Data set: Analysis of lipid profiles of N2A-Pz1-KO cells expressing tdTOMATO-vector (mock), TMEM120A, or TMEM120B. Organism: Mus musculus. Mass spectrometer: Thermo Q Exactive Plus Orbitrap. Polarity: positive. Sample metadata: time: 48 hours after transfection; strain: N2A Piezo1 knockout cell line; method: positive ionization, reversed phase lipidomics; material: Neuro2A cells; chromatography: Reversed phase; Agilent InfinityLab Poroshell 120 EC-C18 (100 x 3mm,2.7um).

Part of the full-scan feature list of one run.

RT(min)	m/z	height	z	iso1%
14.63	747.6316	4.2e5	-	-
14.63	536.5116	3.6e5	-	-
14.63	869.6005	3.3e5	-	-
14.63	810.6352	3.2e5	-	-
14.63	366.2636	3.1e5	-	-
14.63	565.5189	2.9e5	-	-
14.65	834.6780	5.3e5	1	46
14.65	794.6851	4.6e5	1	58
14.65	722.6650	3.5e5	-	-
14.65	699.6321	3.5e5	-	-
14.65	646.5482	2.4e5	-	-
14.65	723.6321	2.2e5	-	-
14.66	620.5609	1.3e6	1	46
14.66	634.6128	1.2e6	1	46
14.66	856.6779	1.1e6	1	63
14.66	838.6842	7.5e5	-	-
14.66	541.5189	3.1e5	-	-
14.66	609.6008	2.9e5	-	-
14.66	763.6297	2.6e5	-	-
14.66	372.3185	2.1e5	-	-
14.66	736.6597	2.1e5	-	-
14.67	969.5939	1.3e6	1	50
14.67	878.7197	7.8e5	1	56
14.67	593.5974	7.7e5	-	-
14.67	609.6653	5.7e5	-	-
14.67	595.6498	5.3e5	-	-
14.67	670.5766	4.6e5	-	-
14.67	567.5344	3.7e5	-	-
14.67	671.5797	3.5e5	-	-
14.67	818.5898	2.6e5	-	-
14.69	506.5294	1.6e6	1	34
14.69	852.6820	9.1e5	1	57
14.69	985.5890	4.6e5	-	-
14.69	236.1126	4.2e5	-	-
14.69	674.5931	4.1e5	-	-
14.69	360.1801	3.4e5	-	-
14.70	596.5609	1.8e6	1	44
14.70	646.5766	1.7e6	1	51
14.70	837.6809	1.3e6	-	-
14.70	552.5146	1.1e6	-	-
14.70	629.5494	5.0e5	-	-
14.70	217.1068	2.8e5	-	-
14.70	559.5528	2.7e5	-	-
14.70	692.6543	2.2e5	-	-
14.70	815.7389	2.1e5	-	-
14.70	783.5701	1.8e5	-	-
14.71	624.6760	1.7e6	1	53
14.71	866.6604	1.5e6	1	51
14.71	475.4143	1.4e6	-	-
14.71	841.7148	9.8e5	-	-
14.71	1390.9743	8.0e5	-	-
14.71	981.2776	5.4e5	-	-
14.71	988.7932	5.0e5	1	62
14.71	791.6716	3.8e5	-	-
14.71	240.2682	3.2e5	-	-
14.71	309.2267	2.7e5	-	-
14.71	824.6793	2.6e5	-	-
14.71	625.6601	2.3e5	-	-
14.71	581.5977	2.1e5	-	-
14.71	808.6190	1.9e5	-	-
14.73	639.5909	1.5e6	-	-
14.73	822.6730	1.5e6	-	-
14.73	980.2773	5.2e5	-	-
14.73	709.7173	5.2e5	-	-
14.73	723.7333	4.9e5	-	-
14.73	1014.8089	3.8e5	-	-
14.73	1373.9473	3.0e5	1	93
14.74	604.6021	1.5e6	1	48
14.74	553.4589	8.2e5	1	40
14.74	893.6808	6.1e5	-	-
14.74	531.4769	4.1e5	-	-
14.74	983.2756	4.0e5	-	-
14.74	744.7072	4.0e5	-	-
14.74	1399.9632	3.7e5	1	103
14.74	582.6291	3.5e5	-	-
14.74	676.5866	3.4e5	-	-
14.74	618.5816	3.4e5	-	-
14.74	768.6291	2.8e5	-	-
14.75	816.6843	9.8e5	1	53
14.75	904.7357	8.1e5	1	51
14.75	842.7171	5.7e5	-	-
14.75	1391.9779	5.7e5	-	-
14.75	584.5607	4.5e5	-	-
14.75	419.3515	4.3e5	-	-
14.75	827.6350	3.3e5	-	-
14.75	715.6272	2.5e5	-	-
14.75	878.6987	2.4e5	-	-
14.77	642.6038	7.6e5	1	54
14.77	1417.9932	7.2e5	-	-
14.77	594.5087	3.7e5	-	-
14.77	563.5872	3.3e5	-	-
14.77	710.7213	2.9e5	-	-
14.77	630.5527	2.8e5	-	-
14.77	713.6757	2.7e5	-	-
14.78	619.5268	1.4e6	1	45
14.78	847.6887	1.2e6	-	-
14.78	494.4565	1.1e6	1	36
14.78	670.6103	9.1e5	1	54
14.78	823.6769	9.1e5	-	-
14.78	790.6683	7.0e5	-	-
14.78	684.6495	6.1e5	1	51
14.78	755.7228	5.7e5	1	71
14.78	854.6995	5.6e5	-	-
14.78	476.4177	4.9e5	-	-
14.78	647.5608	3.9e5	-	-
14.78	724.7366	2.7e5	-	-
14.80	652.5869	1.8e6	1	45
14.80	892.6777	1.1e6	-	-
14.80	758.6500	8.9e5	1	61
14.80	597.5450	8.1e5	1	48
14.80	769.7385	6.0e5	1	69
14.80	705.5997	5.4e5	1	56
14.80	657.6023	5.2e5	1	40
14.80	532.5450	5.1e5	-	-
14.80	832.6445	4.4e5	-	-
14.80	693.6860	3.0e5	-	-
14.80	602.5717	2.3e5	-	-
14.80	522.5607	2.2e5	-	-
14.81	894.6930	1.5e6	-	-
14.81	636.5923	1.4e6	1	43
14.81	735.7331	1.1e6	1	53
14.81	669.5425	9.2e5	1	43
14.81	1443.0053	5.5e5	-	-
14.81	758.7227	3.6e5	-	-
14.81	1055.2972	3.3e5	-	-
14.81	461.3664	2.5e5	-	-
14.82	700.6444	1.8e6	1	49
14.82	600.5925	1.7e6	1	41
14.82	749.7487	9.6e5	1	63
14.82	1416.9898	8.4e5	-	-
14.82	622.5772	8.4e5	-	-
14.82	829.7144	7.1e5	-	-
14.82	643.5950	6.5e5	-	-
14.82	918.6939	5.0e5	1	58
14.82	804.6386	4.6e5	-	-
14.82	1375.9614	3.1e5	1	63
14.82	876.6447	2.9e5	-	-
14.82	833.6813	2.9e5	-	-
14.82	682.6339	2.7e5	-	-
14.82	948.7254	2.3e5	-	-
14.84	628.5506	5.2e5	-	-
14.84	399.2503	2.4e5	-	-
14.84	332.1488	2.1e5	-	-
14.85	828.6480	1.6e6	1	61
14.85	623.5604	1.2e6	1	43
14.85	1401.9785	8.7e5	1	86
14.85	588.4982	6.7e5	-	-
14.85	714.6235	5.3e5	-	-
14.85	642.6385	4.5e5	1	64
14.85	698.6654	4.4e5	-	-
14.85	678.6024	4.4e5	-	-
14.85	921.7134	3.7e5	-	-
14.85	744.6345	3.7e5	-	-
14.85	855.7029	3.2e5	-	-
14.85	1054.2960	3.2e5	-	-
14.85	1469.0203	3.0e5	-	-
14.85	1056.2957	2.8e5	-	-
14.85	1200.0697	2.5e5	-	-
14.85	785.6690	2.3e5	-	-
14.86	668.6193	1.3e6	-	-
14.86	710.6652	6.5e5	1	46
14.86	1444.0087	5.6e5	-	-
14.86	1392.9876	5.6e5	1	85
14.86	832.6742	5.2e5	-	-
14.86	1423.9608	4.1e5	1	87
14.86	623.5801	3.9e5	-	-
14.86	669.6579	3.6e5	-	-
14.86	674.6433	3.6e5	-	-
14.86	776.6896	2.8e5	-	-
14.86	725.6840	2.7e5	-	-
14.88	1013.6201	1.6e6	1	52
14.88	897.6317	1.2e6	1	48
14.88	762.6376	1.0e6	1	44
14.88	1014.6521	7.4e5	1	58
14.88	1428.9974	7.0e5	-	-
14.88	1042.6834	5.7e5	-	-
14.88	1019.6071	4.9e5	1	41
14.88	914.6580	4.7e5	1	50
14.88	367.3203	4.6e5	-	-
14.88	1098.7457	3.7e5	-	-
14.88	878.6635	3.4e5	-	-
14.88	228.2319	3.0e5	-	-
14.89	1016.8248	6.6e5	1	60
14.89	589.5016	3.7e5	-	-
14.89	1450.9794	2.8e5	-	-
14.89	827.6698	2.6e5	-	-
14.91	858.6938	1.8e6	1	59
14.91	672.5919	1.4e6	1	50
14.91	1097.6190	9.9e5	1	53
14.91	551.5872	6.7e5	1	47
14.91	628.5874	6.1e5	1	39
14.91	884.7095	5.8e5	1	75
14.91	724.6811	3.9e5	-	-
14.91	1084.7301	3.8e5	1	74
14.91	217.1065	3.0e5	-	-
14.92	637.6966	1.6e6	-	-
14.92	623.6808	1.3e6	1	42
14.92	631.5657	1.3e6	1	47
14.92	668.6545	6.8e5	-	-
14.92	920.7102	5.6e5	-	-
